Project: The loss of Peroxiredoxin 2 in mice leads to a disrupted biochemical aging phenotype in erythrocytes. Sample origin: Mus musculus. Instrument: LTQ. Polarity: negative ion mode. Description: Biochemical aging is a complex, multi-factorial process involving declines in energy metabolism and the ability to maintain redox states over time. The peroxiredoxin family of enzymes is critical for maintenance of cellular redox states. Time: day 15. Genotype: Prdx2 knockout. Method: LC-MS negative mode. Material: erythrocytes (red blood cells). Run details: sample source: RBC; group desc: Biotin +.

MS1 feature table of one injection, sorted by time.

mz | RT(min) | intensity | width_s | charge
316.5 | 3.35 | 2.7e3 | 9 | -
314.9 | 3.35 | 2.5e3 | 4 | -
448.4 | 3.35 | 1.5e3 | 5 | -
252.1 | 3.36 | 9.4e3 | 3 | -
418.0 | 3.36 | 1.7e3 | 7 | -
142.3 | 3.37 | 4.7e3 | 3 | -
400.8 | 3.37 | 2.2e3 | 10 | -
405.9 | 3.37 | 1.5e3 | 4 | -
338.2 | 3.37 | 1.4e3 | 4 | -
396.8 | 3.37 | 1.4e3 | 5 | -
328.9 | 3.38 | 3.5e3 | 8 | -
556.3 | 3.38 | 1.4e3 | 4 | -
208.1 | 3.40 | 6.3e3 | 2 | -
313.2 | 3.40 | 5.4e3 | 3 | 1
372.8 | 3.40 | 3.7e3 | 8 | -
344.9 | 3.40 | 2.2e3 | 3 | -
518.3 | 3.40 | 1.7e3 | 8 | -
587.8 | 3.40 | 1.7e3 | 4 | -
309.2 | 3.40 | 1.6e3 | 9 | -
460.9 | 3.40 | 1.5e3 | 6 | -
352.9 | 3.40 | 1.5e3 | 6 | -
259.2 | 3.41 | 1.8e3 | 3 | -
397.6 | 3.41 | 1.4e3 | 2 | -
350.1 | 3.41 | 2.1e3 | 5 | -
156.2 | 3.41 | 1.9e3 | 7 | -
440.3 | 3.41 | 1.7e3 | 12 | -
432.2 | 3.42 | 1.3e4 | 2 | 1
106.5 | 3.42 | 1.3e4 | 3 | -
274.2 | 3.42 | 1.8e3 | 2 | -
268.3 | 3.42 | 1.6e3 | 11 | -
324.6 | 3.42 | 1.4e3 | 4 | -
240.2 | 3.43 | 2.8e3 | 5 | -
303.0 | 3.43 | 2.1e3 | 3 | -
272.7 | 3.44 | 2.2e3 | 7 | -
366.6 | 3.44 | 2.2e3 | 4 | -
456.3 | 3.44 | 2.1e3 | 3 | -
387.0 | 3.44 | 1.6e3 | 9 | -
646.1 | 3.44 | 1.5e3 | 3 | -
503.8 | 3.44 | 1.5e3 | 6 | -
339.5 | 3.44 | 1.4e3 | 3 | -
445.5 | 3.44 | 1.4e3 | 3 | -
154.2 | 3.45 | 3.6e3 | 9 | -
372.0 | 3.45 | 2.6e3 | 3 | -
410.6 | 3.45 | 1.5e3 | 3 | -
353.3 | 3.45 | 1.4e3 | 10 | -
329.5 | 3.46 | 1.9e3 | 5 | -
376.7 | 3.46 | 1.8e3 | 5 | -
472.5 | 3.46 | 1.5e3 | 5 | -
823.4 | 3.47 | 1.9e3 | 2 | 1
300.4 | 3.47 | 1.9e3 | 5 | -
477.7 | 3.47 | 1.5e3 | 2 | -
434.6 | 3.47 | 1.4e3 | 11 | -
312.5 | 3.48 | 3.2e3 | 10 | -
316.5 | 3.48 | 2.7e3 | 16 | -
400.5 | 3.48 | 1.7e3 | 4 | -
266.9 | 3.49 | 3.0e3 | 4 | -
237.1 | 3.49 | 1.8e3 | 11 | -
244.3 | 3.50 | 3.1e3 | 5 | -
441.8 | 3.50 | 1.9e3 | 3 | -
431.3 | 3.50 | 1.7e3 | 4 | -
492.2 | 3.50 | 1.6e3 | 3 | -
315.4 | 3.50 | 1.5e3 | 5 | -
340.9 | 3.50 | 2.0e3 | 5 | -
294.3 | 3.50 | 2.0e3 | 5 | -
364.7 | 3.51 | 1.8e3 | 4 | -
440.6 | 3.51 | 1.8e3 | 22 | -
232.1 | 3.52 | 2.6e3 | 5 | -
314.5 | 3.52 | 2.0e3 | 6 | -
302.6 | 3.52 | 1.4e3 | 5 | -
313.2 | 3.53 | 3.3e3 | 5 | -
344.5 | 3.53 | 1.6e3 | 6 | -
441.2 | 3.54 | 7.9e3 | 2 | -
450.3 | 3.54 | 1.4e3 | 9 | -
202.3 | 3.55 | 4.0e3 | 5 | -
329.1 | 3.55 | 2.0e3 | 3 | -
430.8 | 3.55 | 1.6e3 | 4 | -
442.5 | 3.56 | 1.9e3 | 4 | -
373.6 | 3.56 | 1.4e3 | 7 | -
478.6 | 3.56 | 1.4e3 | 5 | -
367.4 | 3.57 | 1.7e3 | 5 | -
524.6 | 3.57 | 1.7e3 | 3 | -
620.2 | 3.57 | 2.7e3 | 2 | -
329.8 | 3.57 | 2.1e3 | 5 | -
461.7 | 3.57 | 1.6e3 | 5 | -
344.9 | 3.57 | 1.5e3 | 5 | -
412.6 | 3.57 | 1.4e3 | 3 | -
400.9 | 3.58 | 2.4e3 | 3 | -
266.4 | 3.58 | 1.9e3 | 6 | -
480.1 | 3.58 | 1.4e3 | 5 | -
328.5 | 3.59 | 3.6e3 | 13 | -
506.0 | 3.59 | 1.7e3 | 6 | -
469.2 | 3.60 | 5.7e3 | 2 | 1
491.1 | 3.60 | 1.7e3 | 2 | -
342.5 | 3.60 | 1.4e3 | 7 | -
392.9 | 3.60 | 1.4e3 | 5 | -
304.0 | 3.60 | 2.9e3 | 3 | -
327.0 | 3.60 | 2.1e3 | 22 | -
394.7 | 3.60 | 1.3e3 | 2 | -
506.9 | 3.61 | 1.9e3 | 4 | -
303.4 | 3.62 | 3.8e3 | 4 | -
